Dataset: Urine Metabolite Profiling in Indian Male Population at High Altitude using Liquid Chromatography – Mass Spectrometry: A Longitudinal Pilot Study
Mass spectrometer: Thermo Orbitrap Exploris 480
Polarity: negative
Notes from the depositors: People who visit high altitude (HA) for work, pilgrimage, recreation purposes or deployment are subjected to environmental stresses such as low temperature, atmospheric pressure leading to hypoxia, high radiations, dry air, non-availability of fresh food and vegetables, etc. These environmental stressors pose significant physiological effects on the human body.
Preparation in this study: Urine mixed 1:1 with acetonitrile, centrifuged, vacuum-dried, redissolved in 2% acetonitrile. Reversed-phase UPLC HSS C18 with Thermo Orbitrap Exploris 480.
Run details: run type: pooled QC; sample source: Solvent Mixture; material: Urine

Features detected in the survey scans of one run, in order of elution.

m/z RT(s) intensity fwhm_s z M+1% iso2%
217.1073 283 1.0e7 9 - - -
272.0223 283 9.8e6 5 - - -
213.0760 283 9.6e6 5 1 11 -
129.0553 283 8.9e6 8 - - -
718.1452 283 5.1e6 4 1 31 -
329.0800 283 4.8e6 5 - - -
246.0795 283 3.8e6 5 - - -
366.0814 283 3.6e6 6 - - -
318.0640 283 2.9e6 4 - - -
248.0952 283 2.9e6 4 - - -
261.0426 283 2.7e6 7 - - -
317.0866 283 2.6e6 4 - - -
169.0864 283 2.1e6 6 - - -
401.1436 284 1.3e7 5 1 17 -
246.9908 284 1.1e7 6 1 8 -
234.0795 284 9.0e6 8 - - -
160.0398 284 8.6e6 5 - - -
216.0869 284 5.6e6 4 - - -
212.0014 284 5.6e6 7 - - -
259.1289 284 5.4e6 4 - - -
395.0272 284 4.5e6 7 1 11 -
198.0763 284 3.6e6 4 - - -
227.1029 284 3.0e6 5 - - -
208.0607 284 3.0e6 5 - - -
487.1007 284 2.6e6 6 - - -
226.0712 284 2.6e6 4 - - -
345.1539 284 2.1e6 6 - - -
232.1181 284 2.1e6 4 - - -
335.0971 285 1.3e7 4 1 11 -
403.1956 285 9.5e6 4 1 13 -
292.0849 285 9.2e6 6 1 11 -
340.0706 285 6.7e6 5 - - -
304.0848 285 3.1e6 5 - - -
329.0866 285 2.8e6 4 - - -
331.1022 285 2.5e6 6 - - -
119.0163 285 2.3e6 3 - - -
150.0555 285 2.2e6 6 - - -
248.0492 286 4.0e6 4 - - -
346.0586 286 3.9e6 5 - - -
303.0168 286 3.7e6 7 - - -
220.0831 286 2.8e6 4 - - -
227.0552 286 2.1e6 4 - - -
351.1281 286 2.0e6 4 - - -
263.0218 286 1.9e6 5 - - -
454.0906 287 1.6e7 5 1 22 -
119.0347 287 8.7e6 12 - - -
357.0811 287 6.8e6 9 - - -
510.0723 287 4.7e6 4 - - -
217.0167 287 4.4e6 7 - - -
561.2098 287 4.4e6 4 - - -
250.9678 287 3.5e6 5 - - -
606.1474 287 3.5e6 4 - - -
270.0405 287 3.3e6 7 - - -
197.0447 287 3.1e6 5 - - -
624.1942 287 3.1e6 5 - - -
157.0864 287 2.8e6 6 - - -
258.0972 287 2.5e6 5 - - -
461.1757 287 2.5e6 12 - - -
137.0240 287 2.0e6 11 - - -
189.0761 288 1.7e7 5 - - -
519.1068 288 1.1e7 4 1 18 -
137.0604 288 8.8e6 3 - - -
497.1249 288 8.8e6 4 - - -
586.1213 288 8.7e6 4 - - -
153.0185 288 5.7e6 5 - - -
249.0584 288 5.6e6 4 - - -
422.0568 288 4.2e6 5 - - -
280.0834 288 3.9e6 6 - - -
391.1229 288 3.8e6 16 - - -
275.0219 288 3.4e6 11 - - -
626.2103 288 2.7e6 4 - - -
517.0933 288 2.7e6 4 - - -
327.0708 288 2.4e6 6 - - -
337.0552 289 1.1e7 5 - - -
268.0274 289 7.9e6 7 - - -
415.1228 289 4.8e6 6 - - -
401.1072 289 4.8e6 5 - - -
604.1682 289 3.2e6 4 1 34 -
226.3906 289 2.0e6 5 - - -
157.0500 290 8.2e6 7 - - -
439.1340 290 6.9e6 5 1 26 -
355.1019 290 5.3e6 5 - - -
221.0115 290 4.3e6 6 - - -
568.1683 290 4.0e6 4 - - -
502.1480 290 3.8e6 4 - - -
201.0760 290 3.0e6 7 - - -
548.1533 290 2.6e6 4 - - -
369.1174 290 2.0e6 6 - - -
285.0605 291 1.1e7 5 - - -
115.0398 291 6.8e6 6 - - -
288.0536 291 5.5e6 5 - - -
254.1023 291 5.2e6 4 - - -
334.1316 291 3.7e6 5 - - -
214.1076 291 3.0e6 6 - - -
201.1124 291 3.0e6 23 - - -
364.1264 291 2.4e6 4 - - -
399.0375 291 2.4e6 5 - - -
399.0772 291 2.3e6 5 - - -
435.1488 291 2.1e6 7 - - -
233.0115 292 9.9e6 5 1 11 -
109.0292 292 8.7e6 6 - - -
145.0501 292 8.6e6 6 - - -
296.0620 292 6.2e6 7 1 14 -
423.0221 292 5.8e6 7 - - -
230.1024 292 4.9e6 6 - - -
275.1126 292 3.8e6 7 - - -
415.1592 292 3.4e6 7 1 18 -
588.1491 292 2.8e6 5 - - -
318.1081 292 2.5e6 4 - - -
307.1022 292 2.4e6 4 - - -
234.0796 292 2.3e6 5 - - -
389.1073 293 1.3e7 5 1 17 -
261.0869 293 1.2e7 5 - - -
245.0115 293 1.1e7 6 1 11 -
279.0975 293 1.1e7 5 - - -
177.0220 293 4.2e6 5 - - -
363.1645 293 3.7e6 8 1 20 -
731.2348 293 3.7e6 4 - - -
138.0556 293 3.3e6 5 - - -
371.1332 293 2.6e6 4 - - -
394.1239 293 2.4e6 4 - - -
671.1236 294 1.6e7 4 - - -
273.1445 294 1.5e7 4 1 11 -
463.0533 294 1.4e7 5 1 18 -
243.1228 294 8.9e6 5 1 12 -
182.0451 294 8.0e6 4 - - -
199.0968 294 7.1e6 10 - - -
179.0342 294 3.7e6 6 - - -
229.1184 294 3.5e6 5 - - -
277.0012 294 3.2e6 6 - - -
372.0920 294 2.9e6 4 - - -
286.0743 294 2.8e6 4 - - -
144.0298 294 2.7e6 6 - - -
222.0762 294 2.2e6 6 - - -
333.1179 295 1.5e7 5 1 17 -
597.2212 295 1.3e7 4 - - -
554.1248 295 9.1e6 4 - - -
485.0674 295 6.1e6 5 1 15 -
451.1452 295 5.1e6 5 - - -
645.1946 295 4.2e6 4 - - -
161.0813 295 4.0e6 6 - - -
258.0431 295 3.9e6 5 - - -
687.2049 295 3.4e6 5 1 32 -
254.9992 295 3.1e6 5 - - -
216.1232 295 3.0e6 4 - - -
655.2329 295 2.1e6 4 - - -
113.0605 296 1.4e7 5 - - -
531.0726 296 8.1e6 5 - - -
454.0906 296 8.0e6 5 - - -
228.9803 296 7.4e6 5 - - -
581.1422 296 6.5e6 4 - - -
409.0365 296 5.3e6 4 - - -
264.9835 296 5.3e6 6 - - -
261.0427 296 4.7e6 5 - - -
113.0241 296 3.9e6 12 - - -
300.0171 296 3.7e6 4 - - -
171.0656 296 3.2e6 16 - - -
683.1678 296 2.7e6 4 - - -
365.1436 296 2.6e6 5 - - -
577.0603 296 2.0e6 4 - - -
211.0603 297 1.5e7 5 1 8 -
240.0504 297 1.2e7 4 - - -
175.0241 297 1.1e7 15 1 7 -
157.0500 297 1.0e7 10 - - -
242.9958 297 9.5e6 7 - - -
415.1228 297 8.6e6 6 1 22 -
341.0863 297 8.3e6 6 1 10 -
189.1125 297 6.5e6 5 - - -
739.1701 297 5.1e6 4 - - -
210.0399 297 4.7e6 5 - - -
307.0924 297 4.7e6 4 - - -
357.1176 297 4.5e6 5 1 21 -
314.1597 297 3.2e6 4 - - -
303.0611 297 3.2e6 5 - - -
530.0956 297 2.3e6 4 - - -
500.1113 298 1.1e7 4 - - -
558.1231 298 1.1e7 4 1 30 -
439.1340 298 6.8e6 5 1 23 -
215.0916 298 6.5e6 16 1 18 -
393.1320 298 4.2e6 4 - - -
321.1179 298 3.9e6 4 - - -
300.0713 298 3.0e6 5 - - -
573.0888 298 2.5e6 4 - - -
204.0006 298 2.1e6 7 - - -
180.0117 299 9.7e6 4 - - -
325.0343 299 9.2e6 5 - - -
186.0553 299 8.9e6 3 - - -
309.0539 299 8.1e6 4 - - -
233.1021 299 7.5e6 4 - - -
293.1229 299 6.4e6 5 - - -
264.0979 299 6.4e6 4 - - -
162.0224 299 6.1e6 7 - - -
228.0868 299 5.0e6 5 - - -
142.0658 299 4.3e6 4 - - -
284.1240 299 2.6e6 3 - - -
289.1644 299 2.5e6 10 - - -
401.1436 300 1.3e7 7 - - -
151.0395 300 1.1e7 6 - - -
324.0712 300 1.0e7 4 - - -
361.1489 300 8.7e6 9 1 18 -
